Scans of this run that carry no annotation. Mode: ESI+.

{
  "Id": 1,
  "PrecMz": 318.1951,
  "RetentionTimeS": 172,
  "ms2": [[89.0581, 13], [95.0786, 8], [99.0431, 9], [124.0787, 14], [133.0844, 22], [137.0679, 8], [142.0888, 10], [147.0798, 11], [148.0703, 8], [155.1110, 11], [158.0690, 8], [161.0984, 11], [165.0524, 14], [166.0049, 8], [167.0334, 100], [174.1055, 10], [181.0564, 9], [183.0999, 15], [184.1040, 10], [187.0722, 23], [188.1139, 9], [189.1021, 9], [191.1192, 8], [205.1101, 8], [232.0912, 9], [245.1274, 9], [253.1478, 10], [254.0757, 8], [265.1374, 14], [281.1262, 8], [283.1513, 42], [284.1418, 17], [285.1743, 8], [289.1090, 10], [301.1393, 11], [302.1786, 9]]
}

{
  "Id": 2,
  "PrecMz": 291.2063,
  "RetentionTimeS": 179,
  "ms2": [[95.0860, 2], [117.0566, 3], [132.0831, 11], [152.1075, 8], [160.0740, 8], [170.1171, 100], [171.1207, 14], [172.1236, 2], [178.0849, 66], [179.0888, 7], [210.1465, 11], [211.1508, 3], [274.1815, 5], [291.2063, 25]]
}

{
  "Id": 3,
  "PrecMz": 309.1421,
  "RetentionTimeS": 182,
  "ms2": [[89.0604, 4], [99.0423, 3], [101.0970, 5], [123.0419, 4], [123.1153, 4], [125.0607, 5], [128.0844, 3], [133.0662, 5], [137.0684, 5], [143.0897, 4], [147.0598, 4], [149.1044, 4], [159.1166, 4], [160.0998, 5], [161.1329, 5], [169.0844, 4], [187.1176, 9], [191.1011, 4], [209.1216, 4], [210.1084, 4], [221.1549, 4], [222.1286, 4], [235.1827, 4], [247.1618, 6], [273.1113, 7], [274.1259, 5], [275.2098, 4], [285.1098, 5], [291.0860, 5], [291.1327, 100], [292.1372, 23], [293.2257, 7], [298.2303, 4], [307.1510, 24], [307.2053, 4], [309.1427, 36]]
}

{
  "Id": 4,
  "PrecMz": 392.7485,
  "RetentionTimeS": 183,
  "ms2": [[89.0604, 58], [97.0633, 17], [123.0430, 11], [125.0598, 11], [133.0870, 100], [144.0750, 12], [152.0818, 11], [165.0596, 20], [174.9872, 11], [177.1157, 13], [181.0449, 11], [183.1228, 11], [193.0838, 13], [199.1253, 23], [200.1248, 11], [210.1160, 17], [221.1364, 48], [227.1903, 13], [229.1736, 12], [239.1424, 13], [240.1737, 15], [251.1400, 16], [252.1147, 12], [261.1345, 15], [262.1552, 45], [331.1353, 13], [333.0930, 12], [334.0789, 11], [347.1586, 15], [373.1961, 16], [373.2394, 16], [375.2577, 17], [384.2396, 30], [390.2234, 11], [391.1690, 30], [391.2042, 44]]
}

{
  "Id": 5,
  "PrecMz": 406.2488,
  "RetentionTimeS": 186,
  "ms2": [[80.0525, 15], [89.0591, 77], [102.0688, 25], [124.0800, 21], [131.0722, 9], [132.0580, 9], [133.0877, 100], [137.0597, 8], [146.0978, 12], [155.0971, 26], [177.1104, 55], [178.1102, 9], [191.0695, 21], [199.1473, 10], [219.1382, 10], [221.1378, 30], [231.1286, 9], [241.1394, 9], [243.1506, 24], [253.1530, 8], [263.1266, 12], [274.1021, 8], [287.1776, 8], [304.1339, 11], [324.1049, 10], [344.2540, 9], [349.1622, 12], [353.2144, 12], [358.2256, 9], [373.2220, 8], [387.1228, 10], [391.1832, 16], [392.2697, 12], [395.1940, 10], [404.1676, 13], [404.2341, 15]]
}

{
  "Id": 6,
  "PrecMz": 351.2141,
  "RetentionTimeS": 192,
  "ms2": [[91.0585, 4], [107.0470, 4], [107.0815, 3], [110.0658, 3], [118.0477, 4], [123.0841, 3], [133.0639, 3], [137.0952, 3], [170.1123, 5], [174.0836, 4], [181.0549, 4], [182.0631, 3], [191.1048, 5], [202.0757, 3], [209.0674, 5], [212.1694, 3], [227.1323, 4], [228.0810, 3], [258.0560, 3], [265.1585, 3], [270.1631, 3], [298.1266, 3], [299.9875, 4], [307.1479, 7], [308.1795, 3], [309.1241, 4], [315.1571, 7], [315.1984, 4], [332.1872, 5], [333.1491, 3], [333.1932, 6], [335.1898, 5], [341.1079, 9], [349.1651, 11], [349.2024, 8], [351.2153, 100]]
}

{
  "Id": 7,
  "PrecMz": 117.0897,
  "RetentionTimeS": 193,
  "ms2": [[75.0444, 10], [81.0709, 4], [87.0460, 13], [89.0608, 36], [107.0689, 2], [117.0897, 100]]
}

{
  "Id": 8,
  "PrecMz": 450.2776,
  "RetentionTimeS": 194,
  "ms2": [[89.0587, 75], [98.0638, 42], [101.0604, 35], [102.0680, 41], [123.0558, 34], [124.0781, 59], [125.0605, 42], [133.0828, 100], [141.0903, 34], [144.0943, 34], [165.0734, 43], [177.1080, 56], [179.0683, 86], [180.0639, 42], [199.1243, 45], [202.0823, 64], [209.0799, 54], [209.1575, 33], [211.0944, 45], [221.1460, 65], [227.1278, 35], [231.1172, 34], [235.0998, 57], [237.0240, 38], [249.1391, 36], [254.1313, 57], [318.0898, 34], [349.1579, 35], [353.1546, 46], [358.7215, 35], [391.2882, 35], [415.1929, 80], [417.1877, 41], [431.2090, 57], [433.2615, 40], [434.2290, 36]]
}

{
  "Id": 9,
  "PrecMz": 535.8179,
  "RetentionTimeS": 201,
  "ms2": [[89.0601, 45], [133.0846, 100], [137.1313, 18], [144.0783, 39], [161.0534, 23], [166.0891, 53], [177.1100, 24], [185.0816, 21], [188.0983, 24], [193.1073, 22], [210.1198, 30], [217.1251, 19], [232.1230, 21], [243.1443, 25], [245.1323, 23], [254.1396, 32], [263.1419, 19], [293.0928, 21], [307.1911, 20], [341.1448, 26], [369.0821, 18], [461.2115, 18], [472.2772, 19], [516.3146, 19], [518.3136, 21], [519.3260, 24], [524.8148, 32], [525.3215, 21], [525.3692, 21], [527.3029, 91], [527.8019, 42], [528.3564, 23], [528.8064, 23], [533.2337, 50], [533.2684, 37], [533.3207, 32]]
}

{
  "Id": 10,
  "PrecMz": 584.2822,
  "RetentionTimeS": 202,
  "ms2": [[123.0439, 5], [124.9972, 5], [157.0979, 5], [167.0687, 7], [181.0490, 33], [182.0488, 7], [184.0730, 96], [185.0765, 9], [209.0803, 6], [228.1286, 7], [274.1208, 6], [275.1987, 4], [297.1078, 4], [311.1246, 6], [326.0940, 4], [341.1085, 5], [343.0933, 5], [343.1201, 5], [359.1492, 5], [384.1117, 4], [387.1440, 5], [405.1855, 5], [423.0869, 4], [426.1470, 4], [431.1852, 5], [551.2606, 4], [567.3127, 7], [570.1996, 4], [571.2545, 4], [581.2630, 12], [581.3024, 16], [581.3539, 8], [582.2822, 5], [582.3496, 4], [582.3899, 5], [584.2849, 100]]
}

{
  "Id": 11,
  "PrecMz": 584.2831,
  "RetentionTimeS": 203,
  "ms2": [[97.0960, 5], [127.0796, 4], [134.0669, 4], [141.1140, 4], [181.0493, 14], [184.0728, 100], [186.0808, 5], [227.1671, 4], [237.0681, 5], [245.0820, 4], [259.1484, 4], [261.0735, 4], [262.0609, 4], [262.1171, 6], [265.1501, 5], [266.0888, 5], [267.1571, 7], [268.0878, 7], [277.0934, 5], [343.1022, 8], [350.2064, 4], [355.1056, 5], [357.8681, 4], [360.0793, 4], [383.1018, 4], [403.2827, 4], [456.2066, 4], [495.6756, 5], [522.2238, 4], [581.2023, 6], [581.3057, 9], [581.3333, 12], [581.3677, 13], [582.2452, 5], [582.3312, 15], [584.2818, 90]]
}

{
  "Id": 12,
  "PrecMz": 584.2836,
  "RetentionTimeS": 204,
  "ms2": [[116.0757, 5], [124.9965, 4], [133.0636, 6], [147.0486, 5], [155.0666, 5], [167.0893, 4], [181.0494, 13], [183.1068, 4], [184.0726, 100], [185.0765, 8], [191.1037, 4], [193.0845, 4], [198.2029, 5], [199.0896, 5], [207.0568, 8], [260.1190, 4], [264.1274, 5], [267.1521, 4], [291.0822, 5], [293.1175, 5], [309.1992, 5], [311.1782, 4], [383.2036, 5], [391.1763, 5], [427.1946, 5], [488.1892, 4], [501.1618, 6], [515.2897, 5], [520.3200, 5], [548.5802, 5], [580.9200, 4], [581.3054, 12], [581.3636, 11], [582.2684, 12], [582.3252, 64], [584.2828, 46]]
}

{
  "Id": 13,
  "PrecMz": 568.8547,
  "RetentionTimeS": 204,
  "ms2": [[89.0597, 14], [113.0719, 4], [119.0827, 4], [123.0433, 4], [124.9975, 8], [133.0668, 6], [133.0836, 14], [144.0777, 6], [145.1005, 5], [155.1032, 7], [165.0892, 7], [177.1115, 13], [184.0742, 100], [185.0784, 13], [201.1357, 4], [210.1219, 8], [219.0948, 5], [221.1387, 5], [232.1270, 7], [236.1600, 4], [265.1562, 5], [271.7466, 5], [277.0865, 5], [308.0692, 5], [365.1414, 5], [369.1545, 4], [456.1794, 4], [548.3156, 5], [551.1808, 4], [560.3477, 5], [566.2609, 7], [566.3060, 7], [566.3314, 6], [567.3076, 23], [567.3502, 11], [568.8550, 5]]
}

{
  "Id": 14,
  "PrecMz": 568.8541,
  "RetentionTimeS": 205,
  "ms2": [[87.0449, 4], [89.0603, 24], [124.9984, 7], [127.0765, 4], [133.0841, 32], [137.0608, 5], [163.0789, 6], [163.1031, 5], [166.0875, 4], [177.1095, 21], [181.0494, 6], [184.0732, 100], [185.0742, 11], [188.1028, 10], [192.0930, 4], [199.1258, 7], [207.1391, 5], [221.1388, 19], [229.1207, 4], [243.1514, 4], [243.1684, 4], [247.1383, 5], [265.1526, 5], [331.1095, 5], [343.1023, 4], [343.1522, 4], [353.2167, 6], [368.1965, 6], [387.1195, 4], [393.1780, 4], [400.2233, 4], [423.1662, 4], [566.2657, 5], [566.3354, 13], [567.2836, 17], [567.3162, 34]]
}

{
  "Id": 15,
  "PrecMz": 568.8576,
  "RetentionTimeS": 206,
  "ms2": [[86.0921, 5], [87.0426, 7], [89.0586, 10], [113.0640, 6], [116.0685, 5], [133.0869, 20], [137.0623, 5], [146.0586, 5], [147.0783, 5], [155.0987, 9], [167.0687, 12], [177.1100, 16], [179.0715, 10], [181.0669, 6], [184.0721, 100], [199.0379, 5], [221.1317, 5], [226.1718, 6], [232.1365, 5], [243.1546, 5], [269.1481, 7], [285.0898, 6], [327.0957, 7], [343.0790, 6], [351.2054, 6], [357.1405, 5], [359.1643, 7], [365.2032, 5], [391.3273, 6], [409.1856, 7], [552.3114, 6], [553.3398, 5], [566.2827, 9], [566.3534, 8], [567.2653, 17], [567.3140, 20]]
}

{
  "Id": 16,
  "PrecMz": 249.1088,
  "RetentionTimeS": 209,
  "ms2": [[93.0680, 5], [97.0628, 11], [112.9962, 11], [133.0596, 7], [134.0704, 11], [137.1293, 10], [148.1155, 6], [151.0100, 7], [160.0778, 8], [189.1411, 8], [193.1203, 10], [202.0879, 5], [209.1142, 7], [214.1129, 9], [222.0201, 8], [222.1163, 6], [225.1157, 6], [231.1318, 9], [234.0920, 8], [245.0289, 5], [249.1073, 100]]
}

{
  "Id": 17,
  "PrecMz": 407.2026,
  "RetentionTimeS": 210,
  "ms2": [[137.1014, 6], [153.0214, 6], [159.0776, 7], [161.0627, 6], [172.1290, 9], [179.0676, 6], [186.0694, 7], [193.1278, 6], [207.0992, 6], [213.1074, 9], [223.0990, 5], [233.1120, 10], [245.1375, 5], [251.1243, 37], [251.7245, 8], [252.1208, 10], [253.1244, 5], [290.1388, 7], [291.1308, 7], [293.1137, 8], [293.1401, 13], [303.1886, 6], [307.1769, 6], [316.1024, 6], [331.1469, 6], [354.1875, 6], [371.2323, 8], [372.1283, 6], [373.1899, 12], [387.2005, 9], [391.2401, 6], [392.2495, 8], [405.1625, 10], [405.1956, 20], [405.2353, 10], [407.2047, 100]]
}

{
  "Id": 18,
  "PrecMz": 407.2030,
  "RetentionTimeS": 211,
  "ms2": [[137.0606, 5], [139.0775, 6], [167.0683, 5], [177.0510, 4], [196.0793, 5], [200.0709, 5], [208.0957, 4], [211.0930, 5], [216.1380, 6], [227.0771, 4], [229.1106, 5], [232.0701, 5], [235.0917, 5], [238.1613, 4], [247.1337, 4], [251.1263, 40], [252.1270, 7], [287.1865, 4], [293.1295, 4], [301.1678, 4], [307.1327, 4], [311.1447, 4], [311.1880, 5], [321.1830, 4], [333.1331, 5], [345.1913, 5], [371.1874, 4], [372.2221, 4], [373.2080, 4], [374.2001, 6], [389.1792, 7], [391.2472, 7], [405.1379, 4], [405.1878, 21], [405.2271, 8], [407.2065, 100]]
}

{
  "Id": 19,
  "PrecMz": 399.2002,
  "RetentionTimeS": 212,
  "ms2": [[79.0546, 12], [81.0650, 11], [99.0412, 10], [125.0938, 10], [136.0791, 12], [147.0548, 9], [149.0919, 11], [158.0964, 10], [165.0811, 9], [167.0445, 10], [167.1061, 17], [179.0841, 9], [183.1008, 20], [203.1295, 9], [217.0502, 11], [223.1731, 11], [229.0547, 9], [232.0653, 10], [240.1016, 16], [240.1296, 21], [253.1182, 11], [253.1873, 10], [269.1360, 9], [275.1373, 9], [276.1179, 9], [311.1162, 17], [329.1879, 10], [336.1755, 10], [337.1316, 13], [349.2049, 10], [363.2130, 18], [365.1853, 10], [377.1142, 9], [397.1765, 17], [397.2070, 13], [399.2019, 100]]
}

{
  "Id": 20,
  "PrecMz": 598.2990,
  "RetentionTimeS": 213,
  "ms2": [[86.0972, 3], [125.0014, 2], [184.0722, 99], [185.0767, 8], [211.0963, 2], [283.1143, 2], [415.2308, 2], [595.2734, 3], [595.3349, 7], [596.3181, 4], [596.3508, 6], [598.2983, 100]]
}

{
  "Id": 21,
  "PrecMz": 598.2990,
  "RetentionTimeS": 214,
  "ms2": [[125.0004, 3], [184.0722, 100], [185.0803, 2], [281.1135, 3], [299.1115, 4], [323.1853, 2], [410.1865, 2], [595.3338, 3], [596.2776, 2], [596.3370, 3], [598.2991, 65]]
}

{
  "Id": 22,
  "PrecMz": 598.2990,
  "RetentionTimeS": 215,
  "ms2": [[104.1070, 3], [125.0001, 5], [175.0924, 2], [182.0237, 2], [184.0730, 100], [185.0780, 4], [186.0722, 4], [197.0802, 2], [237.1082, 2], [262.1442, 3], [291.1353, 2], [298.1110, 2], [299.1140, 5], [323.1551, 2], [333.1201, 2], [381.1464, 2], [397.2389, 2], [407.2144, 2], [484.3241, 2], [513.2194, 2], [564.2219, 3], [577.3439, 2], [579.2715, 2], [579.3420, 4], [580.3782, 2], [584.3172, 2], [595.1841, 2], [595.3316, 11], [596.2775, 2], [596.3465, 7], [598.2984, 70]]
}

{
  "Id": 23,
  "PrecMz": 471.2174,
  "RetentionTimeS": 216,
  "ms2": [[89.0618, 14], [105.0732, 15], [123.0479, 11], [133.0806, 12], [139.0781, 10], [151.0779, 12], [161.0932, 11], [177.1155, 26], [181.0507, 11], [181.1060, 11], [203.1498, 12], [207.1004, 12], [217.1189, 11], [225.0674, 12], [227.1280, 12], [245.1223, 11], [248.1004, 17], [265.1444, 10], [266.1918, 10], [269.1532, 11], [273.1235, 10], [278.2117, 13], [280.0662, 12], [317.1263, 10], [353.1829, 14], [355.2267, 17], [413.1753, 15], [454.2244, 11], [454.2522, 15], [455.2219, 14], [464.7667, 11], [468.2670, 20], [469.2099, 88], [469.2773, 45], [469.3344, 18], [471.2178, 100]]
}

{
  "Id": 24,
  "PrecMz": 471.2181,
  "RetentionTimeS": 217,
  "ms2": [[126.1040, 7], [133.0842, 10], [142.0873, 7], [151.0754, 9], [163.1130, 13], [167.0794, 11], [171.1044, 7], [180.1180, 12], [183.0638, 7], [184.0807, 8], [193.1188, 7], [211.1274, 7], [211.9250, 8], [212.1535, 7], [225.0708, 7], [233.0365, 7], [243.0859, 9], [243.1516, 8], [263.0856, 9], [269.1729, 8], [286.1260, 8], [301.1480, 10], [311.1571, 7], [314.1489, 7], [323.1906, 8], [368.2034, 9], [371.1812, 10], [400.2031, 10], [419.2415, 7], [455.7637, 8], [457.2421, 12], [460.1965, 7], [468.2526, 14], [469.2068, 100], [469.2713, 15], [471.2195, 61]]
}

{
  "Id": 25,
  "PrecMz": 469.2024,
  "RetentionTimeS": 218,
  "ms2": [[102.0676, 9], [125.0578, 8], [133.0862, 9], [149.0565, 9], [168.1095, 5], [177.0514, 8], [177.1117, 9], [207.0982, 6], [207.1359, 6], [210.0982, 5], [215.8696, 6], [219.9712, 5], [225.0742, 13], [245.1374, 12], [248.1780, 6], [327.1637, 6], [353.2263, 9], [381.1506, 5], [385.0857, 6], [390.2701, 6], [410.2205, 6], [431.2259, 11], [431.3029, 11], [432.2418, 7], [433.2281, 6], [437.2581, 5], [448.2480, 8], [449.2529, 9], [453.2631, 7], [463.2325, 7], [466.2107, 7], [466.2624, 21], [466.3027, 8], [467.2311, 24], [467.2629, 37], [469.2031, 100]]
}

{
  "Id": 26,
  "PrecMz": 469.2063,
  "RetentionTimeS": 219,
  "ms2": [[107.0822, 5], [119.0874, 6], [125.0576, 9], [147.0820, 6], [158.0949, 9], [174.0791, 10], [181.1126, 6], [187.0967, 6], [193.1315, 8], [199.1930, 6], [200.0509, 7], [203.0745, 7], [204.1356, 6], [211.0401, 8], [243.0707, 6], [245.1381, 10], [247.0304, 7], [257.1246, 6], [258.1227, 6], [265.1374, 6], [284.1674, 10], [286.1063, 6], [290.2107, 6], [314.2371, 7], [362.1373, 9], [373.1977, 6], [385.1867, 6], [396.1629, 7], [402.1390, 6], [415.2879, 6], [449.2598, 6], [449.2989, 6], [466.2443, 13], [467.2245, 31], [467.2607, 26], [469.2043, 100]]
}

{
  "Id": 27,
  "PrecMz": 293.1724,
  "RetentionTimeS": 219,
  "ms2": [[95.0858, 11], [105.0709, 8], [119.0855, 8], [127.1105, 8], [141.0948, 15], [147.1187, 15], [151.1106, 16], [155.0976, 9], [167.1055, 17], [168.0477, 10], [172.1311, 8], [188.1477, 10], [190.1576, 8], [192.0522, 9], [194.1566, 9], [209.1163, 15], [211.1708, 15], [213.0760, 8], [214.1054, 7], [234.0910, 8], [234.1131, 9], [235.1019, 9], [247.1618, 24], [248.7545, 7], [249.1323, 9], [256.1518, 9], [257.1378, 8], [258.1844, 12], [263.1183, 8], [274.1692, 7], [275.1630, 9], [275.2168, 17], [277.2104, 7], [291.1567, 14], [291.2120, 7], [293.1697, 100]]
}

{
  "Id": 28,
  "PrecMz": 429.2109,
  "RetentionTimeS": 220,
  "ms2": [[125.0918, 9], [147.1183, 9], [153.0871, 8], [154.1246, 8], [156.0140, 8], [157.0950, 13], [159.1203, 8], [163.1135, 8], [169.0649, 8], [169.0847, 8], [175.0980, 9], [177.0574, 12], [179.1007, 8], [205.0839, 12], [225.1115, 8], [227.1184, 9], [228.0692, 8], [231.1151, 8], [234.1953, 8], [244.1702, 11], [249.1514, 9], [253.1100, 13], [261.0732, 9], [275.1384, 9], [276.1463, 9], [316.1355, 8], [330.1404, 8], [337.1680, 10], [393.2324, 9], [409.2274, 9], [409.2759, 14], [411.1971, 22], [413.2093, 8], [427.1894, 100], [427.2656, 12], [429.2084, 33]]
}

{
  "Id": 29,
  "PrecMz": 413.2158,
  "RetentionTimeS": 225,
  "ms2": [[83.0900, 4], [96.0778, 4], [105.0691, 4], [127.0753, 4], [137.0621, 5], [140.0494, 5], [141.0885, 4], [143.1069, 4], [148.0703, 7], [151.1068, 5], [153.0961, 5], [165.1260, 5], [167.1060, 4], [170.0999, 4], [185.1376, 4], [193.0518, 4], [193.1210, 10], [197.0810, 4], [199.1263, 4], [203.1196, 4], [207.0979, 6], [213.1108, 6], [235.1022, 6], [253.0917, 4], [257.1897, 10], [265.1016, 4], [265.1507, 5], [293.1698, 4], [334.2377, 5], [378.2253, 4], [393.2471, 4], [396.2127, 4], [411.2026, 12], [411.2459, 5], [411.2793, 10], [413.2133, 100]]
}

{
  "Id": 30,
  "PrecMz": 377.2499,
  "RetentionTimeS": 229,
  "ms2": [[95.0479, 10], [96.0525, 8], [97.1004, 8], [98.1028, 10], [99.0407, 9], [106.0739, 9], [107.0827, 9], [125.0727, 8], [141.0916, 13], [143.0917, 11], [143.1082, 8], [146.0569, 10], [147.0797, 8], [149.1114, 8], [163.1543, 8], [168.1345, 9], [203.1466, 17], [217.1448, 25], [218.1428, 12], [219.1690, 12], [232.1748, 9], [236.1307, 8], [236.1533, 8], [291.1676, 9], [321.1747, 10], [322.2156, 11], [328.1268, 8], [333.1747, 11], [341.1888, 9], [344.1398, 10], [358.1868, 17], [359.2430, 100], [360.2416, 9], [369.7033, 9], [375.2163, 12], [375.2682, 10]]
}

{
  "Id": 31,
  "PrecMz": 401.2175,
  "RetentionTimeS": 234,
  "ms2": [[83.0842, 17], [86.0973, 10], [97.1028, 15], [99.1065, 9], [125.0984, 12], [135.0813, 7], [151.0682, 12], [154.0928, 8], [157.0847, 15], [171.0931, 11], [172.0390, 7], [175.1004, 12], [178.0930, 10], [189.1086, 22], [195.1360, 9], [199.0810, 13], [206.1271, 8], [207.1473, 13], [209.1188, 9], [213.1157, 25], [226.1665, 8], [227.1276, 14], [231.1315, 8], [275.2051, 8], [295.2352, 8], [298.1635, 8], [321.1715, 8], [331.6839, 8], [341.1978, 11], [365.2297, 8], [377.7114, 10], [383.2051, 14], [383.2393, 10], [387.1293, 9], [399.1984, 9], [401.2168, 100]]
}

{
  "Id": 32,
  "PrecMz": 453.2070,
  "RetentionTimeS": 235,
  "ms2": [[127.0840, 4], [130.1190, 3], [137.0886, 3], [150.0281, 3], [153.1289, 3], [180.0632, 3], [209.0767, 12], [221.1153, 3], [227.1249, 3], [231.0406, 3], [243.0807, 6], [244.0932, 3], [244.1218, 6], [251.1278, 3], [258.0928, 3], [259.1314, 4], [265.1017, 11], [267.1156, 3], [273.1259, 15], [274.1080, 3], [274.1293, 4], [309.1707, 4], [330.2224, 3], [335.1540, 4], [335.1896, 17], [348.2661, 3], [377.7204, 3], [393.2195, 5], [394.2258, 6], [419.2494, 4], [433.2542, 5], [450.2264, 5], [450.2741, 3], [451.1876, 5], [451.2682, 59], [453.2092, 100]]
}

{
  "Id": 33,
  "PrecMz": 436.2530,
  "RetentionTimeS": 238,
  "ms2": [[85.0608, 5], [97.1028, 7], [109.0994, 8], [124.0518, 5], [157.0939, 5], [163.0409, 5], [164.0302, 6], [167.1103, 6], [175.0953, 5], [180.0890, 6], [186.0863, 5], [189.1062, 8], [205.0839, 5], [213.1095, 27], [221.0563, 5], [227.1248, 25], [228.1292, 10], [231.1192, 25], [245.1375, 35], [251.1303, 7], [268.2237, 7], [316.0863, 6], [319.1550, 14], [371.1714, 6], [382.1935, 6], [383.2027, 16], [384.2125, 6], [401.2175, 100], [402.2186, 12], [417.2459, 7], [418.2376, 5], [419.2713, 6], [421.2639, 5], [433.2526, 12], [434.2154, 5], [434.2620, 12]]
}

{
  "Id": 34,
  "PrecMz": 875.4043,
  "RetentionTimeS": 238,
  "ms2": [[149.0985, 9], [185.0714, 12], [213.0603, 9], [245.0711, 13], [283.0904, 14], [345.1301, 9], [362.1926, 9], [371.2141, 12], [413.2280, 9], [427.2218, 15], [428.2234, 15], [441.2095, 10], [443.1990, 22], [453.2081, 43], [453.2737, 11], [457.1739, 100], [458.1777, 37], [469.1617, 14], [473.1664, 10], [474.1237, 9], [491.2589, 9], [498.2560, 9], [499.2278, 9], [556.2494, 10], [591.2869, 9], [594.2808, 10], [606.2407, 9], [607.1847, 11], [622.3295, 12], [635.2488, 10], [661.2963, 9], [739.2062, 13], [872.4451, 13], [873.3252, 9], [873.4531, 9], [873.5167, 10]]
}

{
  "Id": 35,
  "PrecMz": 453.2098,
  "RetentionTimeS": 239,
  "ms2": [[121.0983, 4], [137.0943, 6], [151.0889, 6], [177.1089, 5], [179.1045, 6], [191.1135, 4], [204.1460, 5], [207.1896, 5], [209.0858, 5], [217.1060, 6], [221.1649, 4], [226.1178, 4], [235.0915, 5], [241.0757, 4], [242.1097, 4], [248.0634, 5], [253.1815, 4], [255.1251, 4], [261.1333, 4], [277.1820, 4], [291.1617, 4], [309.1740, 6], [332.1832, 4], [345.1255, 4], [351.2193, 4], [354.2019, 4], [366.1808, 4], [405.1448, 7], [433.2165, 5], [436.1886, 4], [450.2153, 5], [450.2555, 6], [451.1906, 11], [451.2278, 19], [451.2646, 69], [453.2115, 100]]
}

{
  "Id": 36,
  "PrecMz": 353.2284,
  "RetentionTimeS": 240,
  "ms2": [[93.0707, 4], [95.0834, 3], [111.0749, 4], [123.0788, 3], [124.0855, 4], [157.0996, 4], [165.0236, 4], [165.0921, 8], [171.0983, 5], [181.0758, 5], [207.0998, 3], [209.1137, 5], [220.1112, 3], [236.1638, 4], [257.1584, 3], [259.1897, 3], [269.1560, 3], [273.1217, 4], [281.1544, 4], [291.1667, 5], [297.1900, 4], [300.1171, 3], [307.7337, 4], [315.1647, 4], [315.2110, 4], [316.6680, 3], [317.1316, 4], [317.1852, 5], [317.2469, 6], [321.1436, 5], [331.0853, 3], [334.2205, 4], [335.2068, 7], [337.1696, 4], [351.2121, 36], [353.2295, 100]]
}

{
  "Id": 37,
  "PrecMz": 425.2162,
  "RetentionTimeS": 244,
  "ms2": [[99.0416, 8], [103.0342, 9], [113.0950, 8], [121.1054, 8], [123.0488, 12], [167.0741, 11], [167.1051, 10], [172.1365, 9], [177.0908, 14], [179.1020, 8], [192.0725, 8], [192.1145, 10], [212.1070, 8], [235.0934, 8], [247.1394, 10], [259.1288, 9], [260.0928, 9], [265.1508, 11], [273.1629, 8], [301.0592, 8], [313.1456, 8], [324.2247, 12], [333.1953, 9], [353.1213, 9], [369.1982, 9], [371.2101, 9], [388.2437, 15], [393.2384, 14], [397.7145, 12], [400.1329, 9], [422.2816, 9], [423.1944, 25], [423.2395, 19], [423.2733, 13], [423.3105, 23], [425.2135, 100]]
}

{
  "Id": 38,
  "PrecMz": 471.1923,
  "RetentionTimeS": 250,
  "ms2": [[99.0424, 5], [131.0870, 7], [133.0968, 6], [147.0821, 11], [159.1176, 8], [160.0497, 5], [165.1262, 7], [190.0873, 7], [195.1131, 10], [199.0649, 5], [209.0476, 10], [227.0587, 8], [245.0786, 12], [245.1323, 7], [246.0748, 9], [251.0603, 5], [258.1855, 5], [259.0679, 9], [260.1130, 7], [263.0839, 7], [281.0908, 6], [283.1512, 6], [301.0906, 26], [303.0885, 8], [435.2610, 5], [437.2697, 6], [438.2184, 6], [438.2448, 8], [447.6650, 6], [451.2903, 6], [453.2487, 12], [455.2214, 11], [455.2440, 11], [469.2367, 9], [469.2762, 9], [471.1917, 100]]
}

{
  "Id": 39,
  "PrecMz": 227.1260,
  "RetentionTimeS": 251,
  "ms2": [[93.0670, 4], [97.1010, 11], [109.0969, 4], [111.0535, 3], [125.0912, 4], [126.0939, 6], [128.0472, 5], [147.0788, 3], [153.0850, 5], [163.1060, 3], [171.1029, 3], [171.1266, 6], [175.1422, 4], [176.0951, 5], [181.1616, 3], [185.9750, 3], [191.1118, 3], [191.1450, 3], [192.1007, 7], [193.1554, 3], [199.0466, 4], [203.1061, 3], [205.0496, 3], [205.0774, 3], [208.0791, 3], [208.1733, 3], [209.1356, 3], [209.1632, 9], [210.0824, 4], [210.1598, 5], [221.0466, 4], [227.1281, 100]]
}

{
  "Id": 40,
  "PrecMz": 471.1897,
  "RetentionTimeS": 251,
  "ms2": [[99.0394, 11], [125.0986, 10], [136.0729, 9], [141.0918, 22], [143.0935, 8], [158.0652, 9], [159.1180, 9], [163.0853, 9], [175.0852, 8], [181.1223, 16], [189.0444, 10], [195.0657, 9], [205.0828, 9], [207.1185, 11], [213.1121, 17], [223.1710, 10], [227.0618, 46], [227.1316, 13], [242.1373, 8], [245.0682, 40], [245.0999, 8], [259.0878, 13], [263.0812, 21], [301.0998, 52], [319.1148, 13], [342.1898, 12], [375.2440, 11], [386.2341, 10], [392.1461, 9], [455.2234, 14], [455.2936, 15], [468.2711, 11], [468.3315, 10], [469.2407, 15], [469.2625, 13], [471.1922, 100]]
}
